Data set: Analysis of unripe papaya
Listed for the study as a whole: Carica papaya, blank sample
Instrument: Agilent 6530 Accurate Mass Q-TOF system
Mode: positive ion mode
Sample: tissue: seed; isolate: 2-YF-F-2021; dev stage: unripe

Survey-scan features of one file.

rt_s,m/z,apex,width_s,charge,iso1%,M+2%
779,133.067,1.2e3,12,-,-,-
781,151.951,1.7e3,1,-,-,-
782,232.978,1.3e3,10,-,-,-
783,223.988,1.4e3,5,-,-,-
783,130.963,1.2e3,5,-,-,-
784,152.036,1.3e3,6,-,-,-
785,149.952,3.3e3,54,-,-,-
785,96.961,1.5e3,25,-,-,-
786,153.949,1.3e3,25,-,-,-
786,140.953,1.6e3,10,-,-,-
787,223.988,1.4e3,6,-,-,-
788,130.965,1.6e3,52,-,-,-
791,128.951,1.5e3,16,-,-,-
793,143.002,2.5e3,4,-,-,-
794,922.010,1.7e3,12,-,-,-
794,135.101,1.2e3,5,-,-,-
795,140.955,1.5e3,10,-,-,-
796,151.949,1.8e3,29,-,-,-
796,143.000,2.2e3,2,-,-,-
796,182.974,1.4e3,2,-,-,-
798,168.049,3.3e3,146,1,18,-
798,143.002,2.0e3,2,-,-,-
800,158.003,1.6e3,9,-,-,-
800,128.951,1.3e3,6,-,-,-
802,112.006,2.3e3,21,-,-,-
803,223.989,1.4e3,11,-,-,-
803,182.975,1.6e3,9,-,-,-
804,153.033,1.3e3,7,-,-,-
804,96.962,1.2e3,8,-,-,-
806,96.961,1.3e3,12,-,-,-
807,223.987,1.8e3,7,-,-,-
807,129.021,1.2e3,16,-,-,-
808,152.034,1.2e3,2,-,-,-
809,153.949,1.3e3,4,-,-,-
809,158.000,1.5e3,9,-,-,-
810,152.038,1.2e3,3,-,-,-
812,384.250,1.6e3,1,-,-,-
812,152.035,1.2e3,11,-,-,-
813,143.003,2.4e3,3,-,-,-
814,140.953,1.7e3,6,-,-,-
814,182.976,1.3e3,2,-,-,-
814,384.247,1.3e3,5,-,-,-
815,198.064,2.0e3,3,-,-,-
816,145.049,3.0e3,6,-,-,-
816,143.004,2.8e3,6,-,-,-
816,198.061,1.9e3,4,-,-,-
817,135.044,3.5e3,8,-,-,-
817,85.029,1.8e3,4,-,-,-
817,148.075,1.4e3,6,-,-,-
817,153.048,1.2e3,2,-,-,-
817,189.555,2.4e3,7,2,39,-
817,399.061,1.9e3,7,-,-,-
817,651.178,1.2e3,3,-,-,-
818,198.066,1.8e3,2,-,-,-
818,169.545,1.5e3,3,-,-,-
818,135.100,1.4e3,5,-,-,-
818,163.060,3.3e3,8,-,-,-
818,170.048,1.4e3,3,-,-,-
819,279.084,1.2e3,6,-,-,-
819,338.091,1.2e3,5,-,-,-
819,434.239,1.9e3,2,-,-,-
819,129.022,1.4e3,9,-,-,-
820,434.235,2.6e3,2,-,-,-
820,158.001,1.5e3,4,-,-,-
821,136.061,2.0e3,7,-,-,-
821,140.957,1.2e3,5,-,-,-
822,96.961,1.3e3,9,-,-,-
823,169.049,1.9e3,2,-,-,-
823,223.990,1.2e3,6,-,-,-
824,128.025,1.6e3,6,-,-,-
824,182.978,1.3e3,3,-,-,-
827,135.101,1.5e3,15,-,-,-
827,151.950,1.9e3,14,-,-,-
827,143.000,2.2e3,5,-,-,-
827,189.074,2.0e3,6,-,-,-
827,117.090,1.3e3,5,-,-,-
827,128.025,1.3e3,18,-,-,-
828,146.060,1.6e3,6,-,-,-
828,223.991,1.2e3,2,-,-,-
828,159.092,1.2e3,7,-,-,-
830,182.974,1.2e3,3,-,-,-
830,143.001,2.6e3,51,-,-,-
830,158.002,1.7e3,36,-,-,-
832,152.037,1.3e3,16,-,-,-
832,182.977,1.3e3,6,-,-,-
834,223.989,1.6e3,7,-,-,-
834,149.952,2.7e3,130,-,-,-
836,151.946,1.3e3,2,-,-,-
836,274.199,1.3e3,4,-,-,-
837,151.950,1.2e3,4,-,-,-
837,434.242,1.4e3,1,-,-,-
838,140.954,1.5e3,18,-,-,-
838,182.979,1.2e3,1,-,-,-
840,182.975,1.3e3,3,-,-,-
844,151.950,1.5e3,13,-,-,-
844,128.951,1.3e3,23,-,-,-
845,152.037,1.2e3,24,-,-,-
845,182.973,1.3e3,2,-,-,-
848,218.101,1.9e3,8,-,-,-
850,112.007,2.1e3,29,-,-,-
